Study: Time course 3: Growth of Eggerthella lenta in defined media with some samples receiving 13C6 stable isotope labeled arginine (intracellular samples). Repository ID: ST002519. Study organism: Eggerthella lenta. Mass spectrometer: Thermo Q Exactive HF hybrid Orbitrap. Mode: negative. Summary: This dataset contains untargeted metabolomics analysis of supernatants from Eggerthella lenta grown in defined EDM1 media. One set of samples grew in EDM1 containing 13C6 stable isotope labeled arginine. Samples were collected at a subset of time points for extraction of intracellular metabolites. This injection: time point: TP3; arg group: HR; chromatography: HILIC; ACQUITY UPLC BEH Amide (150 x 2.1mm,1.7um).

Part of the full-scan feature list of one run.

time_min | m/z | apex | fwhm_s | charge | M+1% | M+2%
8.20 | 118.9269 | 8.2e4 | 47 | - | - | -
8.20 | 395.0664 | 8.0e4 | 5 | - | - | -
8.20 | 147.0299 | 8.0e4 | 5 | - | - | -
8.20 | 291.0295 | 7.4e4 | 5 | - | - | -
8.20 | 327.0055 | 6.8e4 | 5 | - | - | -
8.20 | 201.9733 | 6.7e4 | 5 | - | - | -
8.20 | 478.0747 | 6.4e4 | 3 | - | - | -
8.20 | 262.9734 | 5.5e4 | 7 | - | - | -
8.20 | 325.9976 | 4.7e4 | 3 | - | - | -
8.20 | 291.9362 | 4.7e4 | 4 | - | - | -
8.20 | 202.0126 | 4.5e4 | 3 | - | - | -
8.20 | 275.0655 | 4.5e4 | 4 | - | - | -
8.20 | 249.9423 | 4.5e4 | 6 | - | - | -
8.20 | 292.0168 | 4.4e4 | 5 | - | - | -
8.20 | 304.0529 | 4.0e4 | 4 | - | - | -
8.20 | 216.0280 | 3.8e4 | 4 | - | - | -
8.20 | 362.8758 | 3.7e4 | 5 | - | - | -
8.20 | 218.9763 | 3.7e4 | 3 | - | - | -
8.20 | 288.0257 | 3.7e4 | 3 | - | - | -
8.20 | 260.9775 | 3.4e4 | 3 | - | - | -
8.20 | 198.9792 | 3.3e4 | 5 | - | - | -
8.20 | 359.0163 | 3.3e4 | 5 | - | - | -
8.20 | 332.0324 | 2.9e4 | 3 | - | - | -
8.20 | 178.0179 | 2.9e4 | 4 | - | - | -
8.20 | 272.9950 | 2.8e4 | 5 | - | - | -
8.20 | 243.9238 | 2.2e4 | 8 | - | - | -
8.20 | 64.7453 | 2.0e4 | 4 | - | - | -
8.20 | 354.0245 | 2.0e4 | 5 | - | - | -
8.20 | 64.7734 | 1.8e4 | 3 | - | - | -
8.20 | 546.0625 | 1.7e4 | 5 | - | - | -
8.20 | 84.9388 | 1.7e4 | 7 | - | - | -
8.20 | 72.9932 | 1.4e4 | 7 | - | - | -
8.21 | 188.9417 | 2.1e5 | 7 | 1 | 15 | -
8.21 | 138.9707 | 1.4e5 | 3 | - | - | -
8.21 | 186.9340 | 1.3e5 | 6 | - | - | -
8.21 | 176.0097 | 1.3e5 | 7 | - | - | -
8.21 | 257.9689 | 8.4e4 | 8 | 1 | 26 | -
8.21 | 405.0217 | 8.3e4 | 5 | - | - | -
8.21 | 410.0870 | 6.6e4 | 3 | - | - | -
8.21 | 142.9440 | 6.4e4 | 5 | - | - | -
8.21 | 143.9521 | 4.7e4 | 7 | - | - | -
8.21 | 322.0130 | 4.6e4 | 5 | - | - | -
8.21 | 178.0067 | 4.0e4 | 7 | - | - | -
8.21 | 207.9471 | 3.8e4 | 8 | - | - | -
8.21 | 431.0614 | 3.4e4 | 4 | - | - | -
8.21 | 390.8706 | 3.3e4 | 11 | - | - | -
8.21 | 329.0036 | 3.1e4 | 6 | - | - | -
8.21 | 412.0880 | 3.0e4 | 3 | - | - | -
8.21 | 480.0757 | 2.9e4 | 4 | - | - | -
8.21 | 288.9370 | 2.4e4 | 4 | - | - | -
8.21 | 293.0292 | 2.3e4 | 5 | - | - | -
8.21 | 285.9377 | 2.3e4 | 4 | - | - | -
8.21 | 156.9760 | 2.3e4 | 3 | - | - | -
8.21 | 98.9491 | 2.2e4 | 25 | - | - | -
8.21 | 394.9930 | 2.1e4 | 5 | - | - | -
8.21 | 293.1762 | 2.0e4 | 13 | - | - | -
8.21 | 165.0193 | 1.9e4 | 5 | - | - | -
8.21 | 335.0392 | 1.7e4 | 4 | - | - | -
8.21 | 64.7742 | 1.6e4 | 3 | - | - | -
8.21 | 85.9466 | 1.6e4 | 13 | - | - | -
8.21 | 192.8904 | 1.6e4 | 10 | - | - | -
8.21 | 219.0024 | 1.6e4 | 5 | - | - | -
8.21 | 101.9415 | 1.5e4 | 43 | - | - | -
8.21 | 98.9541 | 1.5e4 | 5 | - | - | -
8.21 | 128.9286 | 1.5e4 | 9 | - | - | -
8.22 | 157.9313 | 8.5e4 | 7 | - | - | -
8.22 | 238.0100 | 8.3e4 | 7 | - | - | -
8.22 | 189.9404 | 5.4e4 | 7 | - | - | -
8.22 | 326.9669 | 3.6e4 | 7 | - | - | -
8.22 | 190.8886 | 3.6e4 | 9 | - | - | -
8.22 | 214.0389 | 3.0e4 | 4 | - | - | -
8.22 | 296.9616 | 2.9e4 | 5 | - | - | -
8.22 | 288.9898 | 2.8e4 | 5 | - | - | -
8.22 | 267.9530 | 2.2e4 | 7 | - | - | -
8.22 | 174.9865 | 1.9e4 | 3 | - | - | -
8.22 | 243.9973 | 1.8e4 | 6 | - | - | -
8.22 | 244.0883 | 1.8e4 | 6 | - | - | -
8.22 | 427.0039 | 1.6e4 | 5 | - | - | -
8.22 | 212.0182 | 1.5e4 | 57 | - | - | -
8.22 | 63.9926 | 1.4e4 | 24 | - | - | -
8.23 | 221.9030 | 3.4e4 | 11 | - | - | -
8.23 | 80.9749 | 2.3e4 | 16 | - | - | -
8.23 | 358.0087 | 1.9e4 | 7 | - | - | -
8.23 | 182.0572 | 1.7e4 | 3 | - | - | -
8.23 | 247.9902 | 1.5e4 | 8 | - | - | -
8.26 | 248.9220 | 1.8e5 | 13 | 1 | 11 | -
8.26 | 299.9193 | 7.3e4 | 42 | - | - | -
8.26 | 140.9861 | 3.6e4 | 19 | - | - | -
8.26 | 263.9816 | 3.5e4 | 11 | - | - | -
8.26 | 100.9525 | 2.8e4 | 6 | - | - | -
8.26 | 331.9691 | 2.8e4 | 6 | - | - | -
8.27 | 111.0201 | 1.6e5 | 71 | - | - | -
8.27 | 285.9634 | 2.7e4 | 7 | - | - | -
8.27 | 144.9559 | 2.4e4 | 7 | - | - | -
8.27 | 143.9156 | 1.9e4 | 21 | - | - | -
8.27 | 189.9970 | 1.9e4 | 8 | - | - | -
8.27 | 325.9567 | 1.7e4 | 8 | - | - | -
8.27 | 265.9819 | 1.7e4 | 3 | - | - | -
8.27 | 89.0052 | 1.5e4 | 13 | - | - | -
8.27 | 200.8591 | 1.5e4 | 17 | - | - | -
8.27 | 257.8568 | 1.5e4 | 20 | - | - | -
8.27 | 128.0619 | 1.4e4 | 34 | - | - | -
8.28 | 101.9338 | 1.7e5 | 9 | - | - | -
8.28 | 273.8913 | 7.8e4 | 17 | - | - | -
8.28 | 294.8311 | 2.6e4 | 16 | - | - | -
8.28 | 285.9089 | 2.4e4 | 16 | - | - | -
8.28 | 159.0775 | 2.3e4 | 4 | - | - | -
8.28 | 353.9510 | 2.2e4 | 6 | - | - | -
8.29 | 119.9076 | 2.4e4 | 19 | - | - | -
8.29 | 274.8912 | 2.0e4 | 11 | - | - | -
8.30 | 316.9095 | 4.4e4 | 16 | - | - | -
8.30 | 231.8633 | 3.4e4 | 7 | - | - | -
8.32 | 128.9597 | 3.1e4 | 24 | - | - | -
8.32 | 104.9539 | 1.4e4 | 15 | - | - | -
8.33 | 219.9552 | 9.2e4 | 4 | - | - | -
8.33 | 197.9633 | 5.8e4 | 17 | - | - | -
8.33 | 156.9473 | 4.4e4 | 3 | - | - | -
8.33 | 231.9455 | 2.9e4 | 10 | - | - | -
8.33 | 260.9585 | 2.8e4 | 3 | - | - | -
8.33 | 146.9321 | 2.3e4 | 13 | - | - | -
8.33 | 238.8702 | 1.8e4 | 17 | - | - | -
8.33 | 147.9630 | 1.7e4 | 12 | - | - | -
8.33 | 196.9029 | 1.7e4 | 9 | - | - | -
8.33 | 173.9497 | 1.5e4 | 6 | - | - | -
8.34 | 246.0975 | 5.8e4 | 3 | - | - | -
8.34 | 263.0878 | 3.8e4 | 3 | - | - | -
8.34 | 174.9562 | 2.8e4 | 18 | - | - | -
8.34 | 173.0931 | 2.5e4 | 4 | - | - | -
8.34 | 148.9702 | 2.1e4 | 10 | - | - | -
8.34 | 240.8711 | 2.0e4 | 19 | - | - | -
8.34 | 178.9033 | 1.7e4 | 17 | - | - | -
8.34 | 237.8713 | 1.5e4 | 16 | - | - | -
8.34 | 136.0993 | 1.4e4 | 3 | - | - | -
8.35 | 116.0717 | 1.7e5 | 4 | - | - | -
8.35 | 245.1145 | 3.6e4 | 4 | - | - | -
8.35 | 135.8948 | 3.4e4 | 19 | - | - | -
8.38 | 258.9161 | 6.3e4 | 15 | - | - | -
8.38 | 91.0194 | 5.4e4 | 7 | - | - | -
8.38 | 102.9569 | 4.1e4 | 13 | - | - | -
8.38 | 229.9012 | 3.7e4 | 15 | - | - | -
8.38 | 61.9972 | 2.9e4 | 10 | - | - | -
8.38 | 121.9440 | 2.5e4 | 19 | - | - | -
8.38 | 367.9069 | 2.0e4 | 17 | - | - | -
8.38 | 144.9433 | 1.7e4 | 15 | - | - | -
8.38 | 101.9809 | 1.6e4 | 9 | - | - | -
8.38 | 165.0226 | 1.5e4 | 28 | - | - | -
8.38 | 386.8417 | 1.4e4 | 14 | - | - | -
8.38 | 212.9110 | 1.4e4 | 9 | - | - | -
8.39 | 129.9758 | 1.6e5 | 13 | - | - | -
8.39 | 136.8917 | 9.7e4 | 20 | - | - | -
8.39 | 223.9087 | 7.8e4 | 20 | - | - | -
8.39 | 326.9036 | 5.1e4 | 14 | - | - | -
8.39 | 248.9606 | 4.4e4 | 14 | - | - | -
8.39 | 387.1150 | 3.2e4 | 4 | - | - | -
8.39 | 192.9002 | 2.5e4 | 13 | - | - | -
8.39 | 404.1050 | 2.0e4 | 5 | - | - | -
8.39 | 264.8823 | 1.9e4 | 15 | - | - | -
8.39 | 219.8456 | 1.8e4 | 9 | - | - | -
8.39 | 154.9284 | 1.7e4 | 5 | - | - | -
8.39 | 256.8466 | 1.6e4 | 18 | - | - | -
8.39 | 239.9034 | 1.6e4 | 13 | - | - | -
8.40 | 134.8951 | 2.1e5 | 4 | - | - | -
8.41 | 325.0173 | 3.5e4 | 4 | - | - | -
8.43 | 215.8769 | 9.3e4 | 15 | - | - | -
8.43 | 339.0813 | 8.4e4 | 3 | - | - | -
8.43 | 257.8195 | 8.3e4 | 7 | - | - | -
8.43 | 340.0847 | 5.9e4 | 3 | - | - | -
8.43 | 214.8800 | 5.0e4 | 11 | - | - | -
8.43 | 199.8512 | 3.7e4 | 17 | - | - | -
8.43 | 259.8164 | 3.0e4 | 5 | - | - | -
8.43 | 417.0247 | 2.8e4 | 3 | - | - | -
8.43 | 155.8657 | 2.5e4 | 9 | - | - | -
8.43 | 439.0063 | 2.3e4 | 3 | - | - | -
8.43 | 418.0275 | 1.9e4 | 3 | - | - | -
8.43 | 216.8769 | 1.8e4 | 15 | - | - | -
8.43 | 325.8627 | 1.8e4 | 12 | - | - | -
8.43 | 234.8724 | 1.7e4 | 18 | - | - | -
8.43 | 224.9087 | 1.7e4 | 17 | - | - | -
8.43 | 196.8772 | 1.5e4 | 10 | - | - | -
8.44 | 130.0510 | 1.3e5 | 6 | - | - | -
8.44 | 163.8975 | 9.6e4 | 19 | - | - | -
8.44 | 255.8224 | 7.3e4 | 7 | - | - | -
8.44 | 161.9137 | 4.0e4 | 20 | - | - | -
8.44 | 187.8611 | 3.8e4 | 7 | - | - | -
8.44 | 153.8686 | 3.3e4 | 10 | - | - | -
8.44 | 315.8336 | 3.3e4 | 8 | - | - | -
8.44 | 196.8948 | 3.1e4 | 22 | - | - | -
8.44 | 189.8581 | 2.2e4 | 9 | - | - | -
8.44 | 136.8630 | 2.1e4 | 15 | - | - | -
8.44 | 267.8481 | 1.8e4 | 8 | - | - | -
8.44 | 211.8856 | 1.5e4 | 13 | - | - | -
8.44 | 144.9570 | 1.5e4 | 9 | - | - | -
8.45 | 177.9032 | 9.6e4 | 18 | - | - | -
8.45 | 132.8679 | 6.9e4 | 13 | - | - | -
8.45 | 115.9444 | 4.7e4 | 13 | - | - | -
8.45 | 207.9187 | 4.0e4 | 15 | - | - | -
8.45 | 180.8997 | 3.5e4 | 15 | - | - | -
8.45 | 162.8392 | 2.9e4 | 10 | - | - | -
8.45 | 317.8306 | 2.8e4 | 8 | - | - | -
8.45 | 115.9256 | 2.6e4 | 14 | - | - | -
8.45 | 394.8912 | 2.6e4 | 11 | - | - | -
8.45 | 146.9998 | 2.3e4 | 8 | - | - | -
8.45 | 260.9164 | 1.7e4 | 10 | - | - | -
8.45 | 243.8996 | 1.7e4 | 7 | - | - | -
8.45 | 100.9360 | 1.6e4 | 7 | - | - | -
8.45 | 170.8710 | 1.4e4 | 12 | - | - | -
8.46 | 164.9571 | 5.9e4 | 15 | - | - | -
8.46 | 335.8915 | 3.2e4 | 15 | - | - | -
8.46 | 265.8511 | 2.3e4 | 9 | - | - | -
8.46 | 316.9482 | 2.2e4 | 14 | - | - | -
8.46 | 232.9449 | 1.9e4 | 15 | - | - | -
8.46 | 168.8365 | 1.7e4 | 9 | - | - | -
8.46 | 132.9002 | 1.5e4 | 19 | - | - | -
8.48 | 119.9470 | 7.6e4 | 15 | - | - | -
8.48 | 180.9731 | 4.3e4 | 15 | - | - | -
8.48 | 91.0060 | 3.6e4 | 5 | - | - | -
8.48 | 146.9339 | 2.2e4 | 10 | - | - | -
8.48 | 144.8919 | 2.0e4 | 15 | - | - | -
8.48 | 112.9637 | 1.8e4 | 20 | - | - | -
8.48 | 136.9099 | 1.6e4 | 9 | - | - | -
8.48 | 328.9042 | 1.5e4 | 9 | - | - | -
8.48 | 254.9268 | 1.4e4 | 12 | - | - | -
8.49 | 90.9878 | 5.6e4 | 11 | - | - | -
8.49 | 134.8653 | 4.5e4 | 16 | - | - | -
8.49 | 160.8420 | 2.5e4 | 10 | - | - | -
8.50 | 164.0388 | 6.5e4 | 4 | - | - | -
8.50 | 165.8945 | 3.7e4 | 18 | - | - | -
8.50 | 232.0262 | 1.4e4 | 3 | - | - | -
8.51 | 116.9528 | 2.4e4 | 10 | - | - | -
8.51 | 349.0244 | 1.7e4 | 4 | - | - | -
8.53 | 89.0245 | 1.9e5 | 15 | 1 | 5 | -
8.53 | 96.9697 | 1.9e5 | 12 | - | - | -
8.53 | 313.1134 | 1.7e5 | 4 | - | - | -
8.53 | 314.1168 | 1.7e5 | 3 | 1 | 34 | -
8.53 | 130.0510 | 1.5e5 | 11 | - | - | -
8.53 | 331.9958 | 1.5e5 | 3 | - | - | -
8.53 | 231.0430 | 1.3e5 | 4 | - | - | -
8.53 | 101.9338 | 1.2e5 | 17 | - | - | -
8.53 | 244.9871 | 1.0e5 | 4 | - | - | -
8.53 | 227.9847 | 8.5e4 | 3 | - | - | -
8.53 | 223.1339 | 7.3e4 | 3 | - | - | -
8.53 | 231.8671 | 7.2e4 | 4 | - | - | -
8.53 | 265.0210 | 6.2e4 | 4 | - | - | -
8.53 | 382.1044 | 5.5e4 | 3 | - | - | -
8.53 | 281.0369 | 5.2e4 | 4 | - | - | -
8.53 | 291.1312 | 5.1e4 | 3 | - | - | -
8.53 | 284.9799 | 4.9e4 | 4 | - | - | -
8.53 | 203.0207 | 4.8e4 | 4 | - | - | -
8.53 | 243.0389 | 4.5e4 | 4 | - | - | -
8.53 | 245.9906 | 4.5e4 | 4 | - | - | -
8.53 | 392.0599 | 4.4e4 | 3 | - | - | -
8.53 | 381.1010 | 4.2e4 | 3 | - | - | -
8.53 | 391.0563 | 4.1e4 | 3 | - | - | -
8.53 | 228.9882 | 4.1e4 | 3 | - | - | -
8.53 | 290.9926 | 3.9e4 | 4 | - | - | -
8.53 | 266.0242 | 3.8e4 | 4 | - | - | -
8.53 | 179.1247 | 3.8e4 | 3 | - | - | -
8.53 | 286.9935 | 3.3e4 | 3 | - | - | -
8.53 | 282.0404 | 3.1e4 | 4 | - | - | -
8.53 | 291.9959 | 2.3e4 | 3 | - | - | -
8.53 | 150.0787 | 2.1e4 | 3 | - | - | -
8.53 | 205.0178 | 2.1e4 | 4 | - | - | -
8.53 | 285.9826 | 2.0e4 | 3 | - | - | -
8.53 | 159.9392 | 2.0e4 | 21 | - | - | -
8.53 | 263.9612 | 2.0e4 | 3 | - | - | -
8.53 | 247.9906 | 1.8e4 | 3 | - | - | -
8.53 | 382.0306 | 1.7e4 | 3 | - | - | -
8.53 | 125.0357 | 1.7e4 | 4 | - | - | -
8.53 | 187.8945 | 1.7e4 | 12 | - | - | -
8.53 | 358.9800 | 1.6e4 | 4 | - | - | -
8.53 | 246.9872 | 1.5e4 | 3 | - | - | -
8.53 | 298.0272 | 1.4e4 | 3 | - | - | -
8.53 | 175.9303 | 1.4e4 | 7 | - | - | -
8.54 | 214.0528 | 1.4e5 | 4 | - | - | -
8.54 | 127.0514 | 1.3e5 | 4 | - | - | -
8.54 | 200.9974 | 8.3e4 | 4 | - | - | -
8.54 | 332.9990 | 7.8e4 | 3 | - | - | -
8.54 | 128.0547 | 6.4e4 | 3 | - | - | -
8.54 | 182.9867 | 5.8e4 | 4 | - | - | -
8.54 | 285.9903 | 5.5e4 | 3 | - | - | -
8.54 | 231.9998 | 4.6e4 | 3 | - | - | -
8.54 | 292.1350 | 4.4e4 | 3 | - | - | -
8.54 | 208.0576 | 3.9e4 | 4 | - | - | -
8.54 | 115.8987 | 3.2e4 | 14 | - | - | -
8.54 | 204.0239 | 2.9e4 | 4 | - | - | -
8.54 | 181.0385 | 1.8e4 | 5 | - | - | -
8.54 | 244.0424 | 1.8e4 | 4 | - | - | -
8.54 | 147.0624 | 1.5e4 | 4 | - | - | -
8.54 | 147.0663 | 1.4e4 | 7 | - | - | -
8.57 | 272.0868 | 1.2e5 | 4 | - | - | -
8.57 | 340.0741 | 2.4e4 | 4 | - | - | -
8.57 | 351.0330 | 2.0e4 | 3 | - | - | -
8.57 | 207.0512 | 1.9e4 | 19 | - | - | -
8.58 | 116.0717 | 1.8e5 | 90 | - | - | -
8.58 | 233.9302 | 1.6e5 | 16 | - | - | -
8.58 | 102.0197 | 1.4e5 | 70 | - | - | -
8.58 | 167.9796 | 1.2e5 | 6 | - | - | -
8.58 | 273.0900 | 6.6e4 | 3 | - | - | -
8.58 | 242.9690 | 6.1e4 | 4 | - | - | -
8.58 | 203.9368 | 5.1e4 | 5 | - | - | -
8.58 | 78.9591 | 4.0e4 | 8 | - | - | -
8.58 | 86.0249 | 3.4e4 | 6 | - | - | -
8.58 | 163.9912 | 3.3e4 | 7 | - | - | -
8.58 | 350.0291 | 3.2e4 | 4 | - | - | -
8.58 | 408.0599 | 3.2e4 | 3 | - | - | -
8.58 | 249.9660 | 2.6e4 | 9 | - | - | -
8.58 | 144.0455 | 2.5e4 | 39 | - | - | -
8.58 | 184.9636 | 2.1e4 | 4 | - | - | -
8.58 | 114.9493 | 2.0e4 | 6 | - | - | -
8.58 | 106.0227 | 1.9e4 | 8 | - | - | -
8.58 | 212.9897 | 1.4e4 | 4 | - | - | -
8.60 | 203.9604 | 2.0e5 | 6 | - | - | -
8.60 | 217.0639 | 1.9e5 | 3 | - | - | -
8.60 | 299.0475 | 1.9e5 | 4 | 1 | 9 | -
8.60 | 159.9708 | 1.7e5 | 4 | - | - | -
8.60 | 350.0064 | 1.3e5 | 3 | - | - | -
8.60 | 72.0092 | 1.3e5 | 4 | - | - | -
8.60 | 211.9896 | 1.2e5 | 4 | - | - | -
8.60 | 290.9691 | 1.1e5 | 4 | 1 | 13 | -
8.60 | 367.0334 | 1.0e5 | 4 | - | - | -
8.60 | 245.9637 | 1.0e5 | 5 | - | - | -
8.60 | 262.9977 | 1.0e5 | 5 | - | - | -
8.60 | 141.9602 | 9.3e4 | 5 | - | - | -
8.60 | 209.0781 | 8.7e4 | 2 | - | - | -
8.60 | 341.9997 | 7.3e4 | 4 | - | - | -
8.60 | 298.9742 | 6.6e4 | 5 | - | - | -
8.60 | 376.9906 | 6.3e4 | 5 | - | - | -
8.60 | 436.0277 | 5.8e4 | 4 | - | - | -
8.60 | 368.0401 | 5.6e4 | 4 | - | - | -
8.60 | 202.0124 | 4.8e4 | 4 | - | - | -
8.60 | 304.0007 | 4.1e4 | 4 | - | - | -
8.60 | 411.9828 | 4.0e4 | 3 | - | - | -
8.60 | 297.9667 | 3.7e4 | 4 | - | - | -
8.60 | 247.0339 | 3.7e4 | 4 | - | - | -
8.60 | 312.9512 | 3.7e4 | 6 | - | - | -
8.60 | 181.0927 | 3.6e4 | 6 | - | - | -
8.60 | 147.0300 | 3.4e4 | 5 | - | - | -
8.60 | 300.9716 | 3.4e4 | 5 | - | - | -
8.60 | 312.9989 | 3.2e4 | 4 | - | - | -
8.60 | 246.9617 | 3.1e4 | 4 | - | - | -
8.60 | 330.9851 | 3.1e4 | 5 | - | - | -
8.60 | 104.3348 | 3.0e4 | 3 | - | - | -
8.60 | 389.0146 | 2.6e4 | 4 | - | - | -
8.60 | 438.0287 | 2.5e4 | 4 | - | - | -
8.60 | 198.9582 | 2.5e4 | 4 | - | - | -
8.60 | 161.0457 | 2.3e4 | 37 | - | - | -
8.60 | 132.0303 | 2.2e4 | 7 | - | - | -
8.60 | 165.0194 | 2.1e4 | 4 | - | - | -
8.60 | 259.9949 | 2.1e4 | 4 | - | - | -
8.60 | 290.0373 | 2.0e4 | 4 | - | - | -
8.60 | 212.1302 | 1.9e4 | 9 | - | - | -
8.60 | 393.9807 | 1.9e4 | 4 | - | - | -
8.60 | 471.0202 | 1.8e4 | 4 | - | - | -
8.60 | 458.0105 | 1.8e4 | 3 | - | - | -
8.60 | 370.0408 | 1.7e4 | 4 | - | - | -
8.60 | 278.0007 | 1.7e4 | 4 | - | - | -
8.60 | 164.0353 | 1.5e4 | 11 | - | - | -
8.60 | 264.9979 | 1.5e4 | 4 | - | - | -
8.60 | 85.9995 | 1.5e4 | 5 | - | - | -
8.60 | 61.2414 | 1.5e4 | 4 | - | - | -
8.60 | 128.0091 | 1.4e4 | 25 | - | - | -
8.61 | 382.0210 | 5.9e4 | 4 | 1 | 39 | -
8.61 | 291.9818 | 3.2e4 | 6 | - | - | -
8.61 | 504.0158 | 1.9e4 | 4 | - | - | -
8.61 | 404.0034 | 1.6e4 | 3 | - | - | -
8.62 | 161.9940 | 9.9e4 | 7 | - | - | -
8.62 | 231.8702 | 4.8e4 | 11 | - | - | -
8.62 | 231.9427 | 4.3e4 | 10 | - | - | -
8.62 | 116.9525 | 2.8e4 | 8 | - | - | -
8.62 | 143.9521 | 2.8e4 | 14 | - | - | -
8.62 | 229.9082 | 2.6e4 | 4 | - | - | -
8.62 | 203.1039 | 2.4e4 | 37 | - | - | -
8.62 | 116.9062 | 2.3e4 | 10 | - | - | -
8.62 | 426.0725 | 2.3e4 | 4 | - | - | -
8.62 | 149.0456 | 2.1e4 | 6 | - | - | -
8.62 | 258.9792 | 1.9e4 | 7 | - | - | -
8.62 | 117.0431 | 1.6e4 | 20 | - | - | -
8.62 | 103.0401 | 1.5e4 | 30 | - | - | -
8.63 | 223.9943 | 1.0e5 | 7 | - | - | -
8.63 | 240.0104 | 9.1e4 | 7 | - | - | -
8.63 | 231.8673 | 6.8e4 | 9 | - | - | -
8.63 | 243.9532 | 6.2e4 | 7 | - | - | -
8.63 | 148.0438 | 5.5e4 | 61 | - | - | -
8.63 | 193.9314 | 4.1e4 | 7 | - | - | -
8.63 | 116.9054 | 3.1e4 | 20 | - | - | -
8.63 | 307.9977 | 3.1e4 | 7 | - | - | -
8.63 | 362.8760 | 2.6e4 | 14 | - | - | -
8.63 | 248.9585 | 2.6e4 | 8 | - | - | -
8.63 | 325.9931 | 1.6e4 | 5 | - | - | -
8.63 | 329.9773 | 1.5e4 | 6 | - | - | -
8.63 | 359.9683 | 1.5e4 | 6 | - | - | -
8.63 | 158.0460 | 1.4e4 | 4 | - | - | -
8.64 | 156.0126 | 2.5e4 | 12 | - | - | -
8.64 | 231.9060 | 2.0e4 | 6 | - | - | -
8.64 | 216.9288 | 1.4e4 | 13 | - | - | -
8.66 | 197.9633 | 4.5e4 | 4 | - | - | -
8.66 | 171.9470 | 2.2e4 | 7 | - | - | -
8.66 | 311.9409 | 1.5e4 | 6 | - | - | -
8.66 | 339.9355 | 1.5e4 | 4 | - | - | -
8.67 | 134.8947 | 1.9e5 | 5 | - | - | -
